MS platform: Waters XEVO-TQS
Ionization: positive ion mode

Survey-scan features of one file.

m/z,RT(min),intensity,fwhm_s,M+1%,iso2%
496.500,11.80,2.1e6,13,-,-
798.348,11.80,2.1e6,13,-,-
528.182,11.81,4.2e6,69,-,-
83.091,11.81,2.8e6,66,-,-
100.052,11.81,2.6e6,23,-,-
608.061,11.81,2.5e6,7,-,-
194.012,11.81,2.1e6,7,-,-
100.116,11.81,2.1e6,8,-,-
139.543,11.81,2.1e6,6,-,-
153.368,11.83,3.3e6,27,-,-
798.220,11.83,3.2e6,30,-,-
108.885,11.83,2.5e6,11,-,-
209.117,11.83,2.3e6,4,-,-
69.778,11.83,2.2e6,10,-,-
88.915,11.83,2.0e6,10,-,-
96.916,11.85,4.9e6,127,-,-
96.660,11.85,4.1e6,32,-,-
208.925,11.85,3.2e6,9,-,-
208.989,11.85,2.9e6,6,-,-
97.300,11.85,2.9e6,14,-,-
797.836,11.85,2.8e6,8,-,-
280.098,11.85,2.5e6,23,-,-
146.904,11.85,2.2e6,9,-,-
122.774,11.85,2.0e6,6,-,-
132.567,11.86,3.0e6,49,-,-
164.633,11.86,2.4e6,16,-,-
373.930,11.88,3.2e6,10,-,-
164.569,11.88,2.5e6,15,-,-
147.160,11.88,2.2e6,8,-,-
798.412,11.88,2.2e6,9,-,-
450.800,11.88,2.1e6,7,-,-
96.532,11.90,3.3e6,11,-,-
578.042,11.90,3.1e6,10,-,-
55.568,11.90,2.9e6,15,-,-
528.822,11.90,2.6e6,12,-,-
528.502,11.90,2.4e6,18,-,-
109.205,11.90,2.3e6,25,-,-
528.566,11.91,3.3e6,12,-,-
540.919,11.91,3.2e6,10,-,-
117.141,11.91,2.8e6,28,-,-
116.757,11.91,2.6e6,11,-,-
513.973,11.91,2.4e6,12,-,-
70.034,11.91,2.3e6,9,-,-
195.228,11.91,2.3e6,7,-,-
528.694,11.91,2.1e6,7,-,-
89.043,11.91,2.0e6,6,-,-
88.851,11.93,2.5e6,6,-,-
59.665,11.93,2.2e6,11,-,-
578.106,11.95,3.6e6,19,-,-
109.141,11.95,3.1e6,19,-,-
59.601,11.95,2.4e6,8,-,-
577.914,11.95,2.4e6,7,-,-
55.888,11.96,4.5e6,127,-,-
531.959,11.96,4.0e6,18,-,-
164.889,11.96,2.4e6,31,-,-
208.861,11.96,2.3e6,9,-,-
208.733,11.98,3.2e6,6,-,-
177.050,11.98,3.0e6,13,-,-
100.180,11.98,3.0e6,26,-,-
81.042,11.98,3.0e6,6,-,-
89.107,11.98,2.8e6,13,-,-
516.981,11.98,2.6e6,7,-,-
82.899,11.98,2.5e6,25,-,-
99.860,11.98,2.2e6,8,-,-
373.994,11.98,2.0e6,7,-,-
534.263,12.00,8.5e6,12,-,-
533.879,12.00,6.9e6,19,-,-
534.007,12.00,6.8e6,15,-,-
139.415,12.00,5.7e6,19,-,-
534.519,12.00,5.0e6,7,-,-
553.144,12.00,3.6e6,31,-,-
132.631,12.00,3.2e6,29,-,-
577.978,12.00,3.1e6,34,-,-
535.031,12.00,2.5e6,7,-,-
577.722,12.00,2.3e6,8,-,-
554.552,12.00,2.3e6,9,-,-
531.318,12.00,2.3e6,6,-,-
139.991,12.01,9.8e6,15,-,-
139.735,12.01,9.4e6,14,-,-
139.671,12.01,8.2e6,21,-,-
534.071,12.01,8.2e6,15,-,-
140.119,12.01,7.9e6,19,-,-
139.543,12.01,7.6e6,16,-,-
139.479,12.01,6.5e6,18,-,-
534.455,12.01,4.8e6,17,-,-
140.311,12.01,4.3e6,18,-,-
82.643,12.01,3.3e6,15,-,-
96.596,12.01,3.2e6,24,-,-
535.095,12.01,3.1e6,9,-,-
285.155,12.01,2.9e6,8,-,-
82.835,12.01,2.6e6,24,-,-
289.251,12.01,2.5e6,6,-,-
83.155,12.01,2.5e6,21,-,-
134.039,12.01,2.2e6,6,-,-
140.055,12.03,9.1e6,17,-,-
534.135,12.03,7.6e6,13,-,-
139.799,12.03,7.6e6,16,-,-
534.199,12.03,7.2e6,14,-,-
533.943,12.03,7.0e6,20,-,-
534.391,12.03,6.7e6,11,-,-
